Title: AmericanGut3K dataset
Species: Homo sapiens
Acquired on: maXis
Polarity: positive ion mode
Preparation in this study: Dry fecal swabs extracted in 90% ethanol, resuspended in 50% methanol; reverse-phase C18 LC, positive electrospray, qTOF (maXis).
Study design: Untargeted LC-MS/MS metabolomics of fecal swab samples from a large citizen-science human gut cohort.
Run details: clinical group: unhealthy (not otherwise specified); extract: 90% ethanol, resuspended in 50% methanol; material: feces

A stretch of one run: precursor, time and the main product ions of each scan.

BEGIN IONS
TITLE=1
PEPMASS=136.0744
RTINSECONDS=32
91.0520 181
92.0595 41
100.9397 27
118.9985 22
119.0283 36
119.0464 232
119.1609 21
136.0747 999
END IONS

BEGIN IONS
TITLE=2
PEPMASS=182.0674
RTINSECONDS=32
119.0480 122
123.0430 258
136.0742 999
137.0757 79
147.0423 103
165.0528 630
166.0563 35
END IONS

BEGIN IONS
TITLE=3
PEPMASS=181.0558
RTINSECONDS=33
91.0534 68
95.0482 28
97.9665 41
103.0569 29
113.9613 49
119.0467 192
123.0419 319
136.0747 999
137.0789 37
139.9618 31
141.9646 28
147.0410 125
151.0025 34
159.9679 30
163.0822 40
163.1255 32
165.0537 577
166.0638 31
END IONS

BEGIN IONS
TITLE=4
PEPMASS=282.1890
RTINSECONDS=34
86.0950 277
87.0955 73
124.0070 23
132.1001 999
133.1030 118
136.0041 30
151.0892 49
176.9766 26
188.0276 27
211.0153 42
215.9899 37
220.0180 34
233.0438 30
247.0539 44
265.0075 32
271.0253 26
272.1259 43
282.1888 30
END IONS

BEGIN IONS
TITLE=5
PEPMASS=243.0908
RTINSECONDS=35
84.0480 31
85.0462 24
86.0589 250
116.0262 29
125.0049 43
126.0112 436
133.0778 24
141.0700 41
144.0560 26
156.0162 24
166.1055 26
169.0950 40
197.0898 351
198.0262 25
198.0617 25
225.0853 999
226.0878 135
227.0574 60
END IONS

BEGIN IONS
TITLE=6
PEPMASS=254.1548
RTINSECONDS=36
125.0692 61
127.0534 100
133.0877 37
153.0619 28
166.0052 42
167.1163 124
169.1207 61
188.8910 36
193.1012 27
195.1105 803
197.1141 48
207.1160 43
212.1211 42
220.1022 78
237.1330 103
254.1573 999
END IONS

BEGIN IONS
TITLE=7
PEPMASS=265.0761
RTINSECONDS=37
104.9515 92
121.9138 59
146.9522 71
159.0568 49
185.0528 108
191.0651 59
198.9845 74
199.9790 65
207.9244 71
239.9114 102
242.1541 99
248.1004 62
254.0367 83
265.0758 999
END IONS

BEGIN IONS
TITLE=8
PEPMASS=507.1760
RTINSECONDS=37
160.0612 78
162.0034 71
172.0786 81
225.0757 81
255.9217 100
262.1387 74
265.0768 999
266.0833 136
267.0461 133
281.0402 207
305.9845 107
382.9461 74
442.1358 97
451.2439 97
473.2621 91
481.0712 91
489.3951 81
505.1271 74
END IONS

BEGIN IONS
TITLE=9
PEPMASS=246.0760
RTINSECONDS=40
125.0015 49
126.0110 999
127.0130 90
128.0046 61
144.0223 129
195.0345 27
198.0315 165
227.0594 165
227.0961 35
END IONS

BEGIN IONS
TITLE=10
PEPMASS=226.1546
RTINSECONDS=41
95.0843 55
109.0637 80
120.0799 65
125.0686 63
130.0887 65
130.9992 48
141.0624 51
141.1012 57
158.9720 53
163.9473 97
180.1157 72
186.9501 55
197.0905 93
198.9781 78
202.0403 59
209.1258 339
212.1375 59
226.1569 999
END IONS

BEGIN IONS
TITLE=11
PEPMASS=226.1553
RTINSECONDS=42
125.0663 71
142.9626 53
154.0715 40
156.0797 46
156.9682 52
179.0621 45
181.1337 59
183.9806 34
185.0345 59
190.0407 43
195.0253 28
203.1299 59
204.0282 46
209.1260 608
209.9820 38
210.1387 126
220.9923 45
226.1527 999
END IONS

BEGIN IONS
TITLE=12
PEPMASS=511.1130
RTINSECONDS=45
111.0322 63
179.0569 60
204.0859 82
241.0343 79
262.8701 63
266.7570 76
267.0523 999
268.0508 117
269.0447 120
270.0513 96
286.1329 60
315.8441 71
321.2078 90
372.7881 93
392.8925 57
397.2630 96
466.4572 106
496.2425 96
END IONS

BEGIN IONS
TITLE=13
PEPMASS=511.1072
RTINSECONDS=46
147.9927 242
165.9684 75
165.9998 72
205.0179 115
258.9744 105
267.0465 999
268.0581 390
271.0546 69
286.9496 88
287.0366 72
396.4297 108
486.8090 59
509.0423 92
511.1061 52
END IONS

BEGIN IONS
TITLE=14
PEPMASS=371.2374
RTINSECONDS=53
118.0809 211
130.0833 75
133.0866 80
140.1461 70
167.1167 137
175.1192 65
196.1137 65
203.1840 55
220.1084 60
254.1628 999
255.1569 137
270.9359 65
272.0364 87
290.0454 85
317.3907 65
335.9417 60
369.3542 67
371.2411 169
END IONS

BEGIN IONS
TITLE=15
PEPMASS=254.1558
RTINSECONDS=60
122.0949 21
125.0684 63
154.0719 19
167.1159 150
194.1276 57
195.1122 661
196.1135 52
197.1231 15
237.1367 16
254.1597 999
END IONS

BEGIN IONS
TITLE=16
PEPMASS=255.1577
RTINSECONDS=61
99.1132 21
125.0726 48
140.0540 20
167.1173 209
168.1237 26
178.8083 26
194.1314 106
195.1117 999
196.1126 118
197.1346 42
212.1383 42
225.9955 22
237.1299 63
255.1615 239
END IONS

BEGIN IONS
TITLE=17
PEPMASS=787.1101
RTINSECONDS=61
127.9924 46
217.1309 58
248.9164 44
289.9448 50
292.9174 67
316.9434 85
336.9488 78
352.9306 47
393.9661 46
398.9624 47
431.0899 53
477.9578 59
540.0128 82
558.0170 119
622.0226 999
623.0281 167
669.6767 50
766.1630 44
END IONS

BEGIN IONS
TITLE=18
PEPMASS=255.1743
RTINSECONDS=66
125.0676 39
136.9292 24
149.1106 21
154.0683 26
154.1006 25
167.1202 129
194.1263 154
195.1114 999
196.1174 81
197.1141 25
222.1309 24
237.1356 43
238.1216 20
239.1462 37
END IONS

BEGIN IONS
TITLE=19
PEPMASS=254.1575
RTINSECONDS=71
125.0678 74
167.1167 118
194.1258 75
195.1111 838
196.1175 102
209.1365 25
237.1319 31
254.1588 999
END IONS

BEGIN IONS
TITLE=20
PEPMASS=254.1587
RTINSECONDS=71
167.1168 58
178.1362 11
194.1288 11
195.1122 510
196.1151 53
237.1286 22
254.1602 999
END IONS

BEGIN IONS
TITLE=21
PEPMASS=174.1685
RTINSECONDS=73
84.9582 113
86.0964 622
106.9907 108
131.1090 132
131.9297 108
133.9247 108
145.9457 113
146.9990 94
149.9381 184
154.9549 85
155.0000 160
155.9701 94
156.1368 999
157.1385 146
174.1649 236
END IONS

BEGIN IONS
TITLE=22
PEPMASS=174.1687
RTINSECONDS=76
86.0943 568
87.0996 150
100.0743 477
101.0736 124
114.0879 424
114.1030 353
131.1075 163
133.1184 170
144.9787 203
149.9346 196
150.0131 104
155.9720 118
156.0910 268
156.1347 999
END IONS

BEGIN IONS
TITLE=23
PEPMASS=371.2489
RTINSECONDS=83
106.0754 92
118.0842 545
162.9097 39
167.1155 40
195.0833 57
195.1130 211
206.1862 44
253.0588 40
254.1586 999
255.1485 44
285.9954 50
287.8821 44
324.2345 40
342.2495 42
364.2935 39
369.1758 50
369.3539 54
371.2465 169
END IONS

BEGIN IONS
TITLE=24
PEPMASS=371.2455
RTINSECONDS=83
118.0838 616
135.1183 47
171.0780 37
194.1261 139
195.1121 172
229.0520 39
237.1321 60
254.1606 999
261.7500 39
271.0305 56
286.9261 46
323.2338 51
346.0582 47
353.0417 49
359.2578 37
360.2413 47
362.0789 61
371.2421 200
END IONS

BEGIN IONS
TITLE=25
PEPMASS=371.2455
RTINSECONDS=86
86.0963 65
118.0836 670
119.0868 119
195.1100 290
196.1243 65
208.0545 133
210.0942 68
241.1149 74
254.1606 999
255.1772 74
266.0242 82
268.0773 74
303.0427 79
317.2058 77
323.1333 142
324.0304 77
345.0576 85
369.3527 62
END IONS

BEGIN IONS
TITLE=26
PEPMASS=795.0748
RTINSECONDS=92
171.0946 61
172.0959 35
174.0504 175
272.9489 34
411.4417 40
455.9883 34
463.0324 39
474.7814 42
474.9229 45
637.5703 59
643.7543 54
644.0042 999
645.0048 133
646.0063 61
674.4718 34
688.4521 39
702.1732 37
739.5963 44
END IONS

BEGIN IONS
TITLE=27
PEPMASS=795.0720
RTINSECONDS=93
174.0527 220
249.0904 91
292.9179 45
391.8374 55
579.0516 43
601.9725 83
627.0316 48
640.9010 68
643.9371 71
644.0080 999
644.7544 45
644.8820 55
645.0186 396
647.8958 53
682.9247 63
743.8345 43
END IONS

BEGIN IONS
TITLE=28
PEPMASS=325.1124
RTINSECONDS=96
89.0582 61
145.0530 73
174.0516 999
175.0513 52
192.0634 134
262.9044 76
265.0435 82
278.8425 82
282.0253 52
287.8678 67
291.9641 52
300.9359 76
301.0355 82
315.0490 58
END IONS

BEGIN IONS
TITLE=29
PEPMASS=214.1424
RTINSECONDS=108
84.9568 66
114.0527 766
125.0593 55
125.9824 45
143.9960 76
144.9955 42
162.0090 36
168.1360 110
170.9763 51
174.0344 34
214.1411 999
END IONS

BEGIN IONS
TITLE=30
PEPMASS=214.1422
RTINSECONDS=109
89.0598 41
114.0529 999
134.0903 37
146.0147 34
152.0692 38
168.1376 102
169.1342 44
177.1672 27
182.0877 56
184.9716 25
185.0097 46
193.0407 34
204.9367 30
214.1412 599
END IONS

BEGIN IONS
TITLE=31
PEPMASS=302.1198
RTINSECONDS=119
123.0529 124
156.0764 149
181.0787 146
182.0830 189
183.0934 143
198.0878 155
206.0789 133
207.0994 127
210.0825 223
223.0801 133
225.1013 912
251.0764 245
257.1280 838
269.0919 118
274.0825 121
283.1796 152
300.1013 124
302.1165 999
END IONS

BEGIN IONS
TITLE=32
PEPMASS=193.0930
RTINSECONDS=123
108.9695 61
110.0697 54
133.0319 45
135.0418 59
150.0562 68
169.9616 49
174.1056 42
193.0918 999
END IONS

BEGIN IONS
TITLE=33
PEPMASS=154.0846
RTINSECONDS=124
113.9512 47
122.0923 57
126.0902 999
127.0943 74
137.0760 64
154.0837 94
END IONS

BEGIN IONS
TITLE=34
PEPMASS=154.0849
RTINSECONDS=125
110.0759 62
126.0895 999
131.9725 35
132.0482 105
138.0988 37
141.9938 39
143.0403 115
145.0974 44
154.0843 46
END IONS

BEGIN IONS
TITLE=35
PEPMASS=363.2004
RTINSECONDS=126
89.0603 40
104.0493 37
114.0532 38
116.0681 41
126.0568 37
126.0961 37
150.0536 53
173.0073 33
193.0937 999
194.1048 106
211.1064 45
215.0968 48
218.1487 48
219.0765 57
256.1429 37
265.0729 50
265.9631 36
273.0975 63
END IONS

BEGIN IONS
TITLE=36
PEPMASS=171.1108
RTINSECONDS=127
84.9572 29
108.0775 37
108.9917 35
126.0910 999
127.0885 115
128.0690 27
130.0051 29
142.0633 49
154.0845 480
END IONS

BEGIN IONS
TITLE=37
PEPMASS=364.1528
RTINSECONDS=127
150.0581 155
171.0739 157
187.0009 87
187.1061 280
190.0561 90
193.0920 999
194.0922 92
215.0975 149
232.9795 90
250.9976 90
252.0817 92
252.1272 98
265.0820 296
273.1112 109
289.0258 90
308.1204 90
362.6526 100
364.1566 141
END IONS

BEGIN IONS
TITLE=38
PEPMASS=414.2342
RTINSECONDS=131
86.0941 253
132.0636 414
139.0848 90
167.0823 104
173.0564 78
191.0827 66
209.0898 178
210.0909 84
226.1170 129
227.1275 68
238.1179 98
245.1488 112
258.1446 97
283.1360 232
284.1415 71
286.1385 295
331.2117 54
414.2335 999
END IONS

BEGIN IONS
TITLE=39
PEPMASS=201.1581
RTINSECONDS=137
86.0937 40
106.9909 48
128.1066 192
128.9516 119
134.9405 37
140.0797 44
142.1198 145
145.1325 449
150.0024 42
153.9509 59
158.9597 73
159.1535 121
160.1474 53
172.1425 46
179.1098 53
181.9869 82
190.0773 46
201.1566 999
END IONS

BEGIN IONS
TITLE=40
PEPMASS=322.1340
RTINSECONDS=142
142.9979 37
157.1114 27
182.0202 34
189.0422 29
203.0741 33
207.0504 31
229.9540 25
242.8600 34
246.0943 25
262.1353 100
266.7375 27
295.1892 25
298.6885 43
301.0080 28
320.0548 31
320.1357 999
320.2012 28
322.1355 118
END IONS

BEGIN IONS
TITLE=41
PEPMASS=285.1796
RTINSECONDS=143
89.0583 999
90.0611 34
91.0653 53
123.0524 32
133.0840 375
134.0880 150
166.0873 32
167.0692 33
177.1117 129
178.1115 60
195.1161 28
204.0112 29
227.1377 40
240.1542 126
263.0922 28
263.1581 30
265.1873 39
283.1733 262
END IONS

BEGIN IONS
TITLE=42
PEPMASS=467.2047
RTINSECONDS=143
116.0651 33
136.0787 55
140.0665 39
161.0662 37
195.0890 33
199.0037 33
230.0724 34
233.1532 46
243.1467 33
283.1400 33
301.1828 36
305.1570 414
306.1534 29
316.1720 50
363.0266 28
421.6783 32
465.1672 30
467.2100 999
END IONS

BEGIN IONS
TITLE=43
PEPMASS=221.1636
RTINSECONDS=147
86.0960 128
91.0522 37
114.0562 14
120.0780 17
136.0716 45
136.1019 15
149.1055 18
163.0747 17
165.1103 15
178.1216 14
190.1065 15
193.0476 15
196.9367 14
204.1431 66
205.1411 43
215.8560 24
218.0935 20
221.1617 999
END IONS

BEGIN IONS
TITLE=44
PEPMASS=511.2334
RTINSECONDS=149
86.0944 37
195.1422 35
234.1163 64
239.0576 45
271.1526 39
333.0889 40
345.1434 41
349.1801 716
350.1001 36
350.1799 151
351.1798 56
352.1222 36
375.2258 37
382.1891 41
394.0677 43
464.1659 45
477.7515 37
511.2336 999
END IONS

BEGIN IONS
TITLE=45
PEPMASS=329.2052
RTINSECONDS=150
87.0429 23
89.0585 999
90.0615 62
133.0845 985
134.0879 85
177.1107 387
178.1147 55
221.1371 81
239.1467 75
283.1754 89
327.2006 914
329.2074 37
END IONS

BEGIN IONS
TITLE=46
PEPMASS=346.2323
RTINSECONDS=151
89.0585 419
90.0627 27
133.0845 456
134.0876 41
177.1110 181
178.1135 25
183.0760 46
221.1364 56
239.1480 31
283.1734 44
327.2000 999
328.2033 286
329.2049 47
344.2265 43
END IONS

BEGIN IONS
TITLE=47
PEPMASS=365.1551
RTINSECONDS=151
183.0758 31
305.1558 100
306.1636 29
363.1618 999
365.1568 595
END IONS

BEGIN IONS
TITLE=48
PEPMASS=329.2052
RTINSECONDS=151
87.0430 22
89.0585 974
90.0623 55
133.0844 999
134.0882 114
177.1107 392
178.1135 43
195.1202 30
221.1357 76
239.1466 82
283.1747 76
327.2006 941
329.2054 44
END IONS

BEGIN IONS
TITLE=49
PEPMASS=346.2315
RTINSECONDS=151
89.0583 383
90.0623 26
133.0844 392
134.0878 36
177.1101 163
178.1155 24
183.0768 52
221.1367 50
239.1490 33
283.1749 35
327.2000 999
328.2034 268
329.2040 44
344.2240 52
END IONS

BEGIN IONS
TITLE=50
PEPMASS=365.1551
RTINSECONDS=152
305.1573 96
363.1617 999
365.1586 142
END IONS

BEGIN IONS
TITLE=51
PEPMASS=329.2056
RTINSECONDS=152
89.0582 999
90.0616 42
133.0844 934
134.0874 113
151.0938 22
177.1103 440
178.1137 48
195.1196 21
221.1359 73
239.1470 87
240.1532 23
283.1736 84
327.1994 942
329.2073 46
END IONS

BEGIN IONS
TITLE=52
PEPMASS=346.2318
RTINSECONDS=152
89.0584 490
90.0614 22
133.0844 497
134.0895 39
177.1103 213
183.0771 21
221.1380 69
239.1475 41
283.1749 37
327.2006 999
328.2039 335
329.2038 57
344.2266 46
END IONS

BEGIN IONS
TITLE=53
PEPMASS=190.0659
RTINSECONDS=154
117.0659 62
125.9802 67
126.0423 135
137.1287 53
139.0513 78
139.9791 47
145.0185 73
146.0390 55
161.0652 382
168.0561 80
170.0532 58
173.1179 49
177.0550 60
190.0659 999
END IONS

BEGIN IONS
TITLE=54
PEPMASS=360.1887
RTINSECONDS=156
103.0398 64
133.0871 56
142.0456 37
147.0596 48
177.1024 37
209.1097 48
225.0947 43
236.2264 44
253.0959 999
254.0962 87
285.1212 614
286.1224 40
295.1702 37
341.1761 140
342.1815 70
343.1829 63
358.2338 37
358.2553 37
END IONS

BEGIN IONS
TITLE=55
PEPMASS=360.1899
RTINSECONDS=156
89.0585 54
170.0618 42
178.1117 32
180.0777 42
181.0904 35
184.0721 36
209.1084 58
225.1002 174
253.0962 999
254.1003 120
285.1216 795
286.1258 188
295.1752 46
313.0464 36
341.1796 175
342.1978 36
349.0669 42
360.1946 174
END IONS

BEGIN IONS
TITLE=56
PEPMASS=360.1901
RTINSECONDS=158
114.0547 27
151.1013 27
170.0576 82
208.0764 41
209.1060 44
210.0809 35
225.0996 175
235.0917 28
253.0947 999
254.0978 163
255.1015 41
271.0029 28
285.1226 519
286.1323 87
288.8661 32
316.2015 28
322.1149 35
360.1925 47
END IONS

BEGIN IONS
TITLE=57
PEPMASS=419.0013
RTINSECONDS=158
85.0283 54
158.9952 69
162.9901 62
165.0109 56
182.9922 67
200.9910 49
219.0162 71
221.0173 85
238.9874 74
239.9981 50
308.9274 57
318.0001 50
327.9774 73
328.9993 72
363.0201 61
371.2231 78
416.9884 92
418.9993 999
END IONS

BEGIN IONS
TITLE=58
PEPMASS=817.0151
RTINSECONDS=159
163.0143 61
198.9897 33
221.0190 119
223.0124 33
240.9841 54
294.7393 29
416.9951 121
417.5004 130
417.9914 156
419.0005 999
419.4935 72
420.0076 173
420.9990 647
422.0030 135
423.0007 174
614.9969 33
616.0016 42
616.4882 30
END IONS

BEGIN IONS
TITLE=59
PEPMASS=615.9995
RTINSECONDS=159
163.0183 255
164.9582 137
182.0065 148
182.9951 290
198.9929 140
233.0750 200
245.9376 161
290.9943 181
309.0035 222
325.9853 156
409.1705 681
415.9933 298
416.9954 999
417.4948 183
417.9965 484
418.9902 315
425.1474 142
540.0088 131
END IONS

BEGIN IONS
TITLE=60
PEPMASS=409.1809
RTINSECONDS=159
104.1243 8
145.0161 13
147.0362 8
189.0434 18
200.9865 9
207.0513 15
207.0894 9
213.0746 22
232.0889 9
233.0670 18
250.0300 11
251.0818 21
293.0694 12
320.6766 10
349.1801 47
371.2191 13
407.1871 319
409.1823 999
END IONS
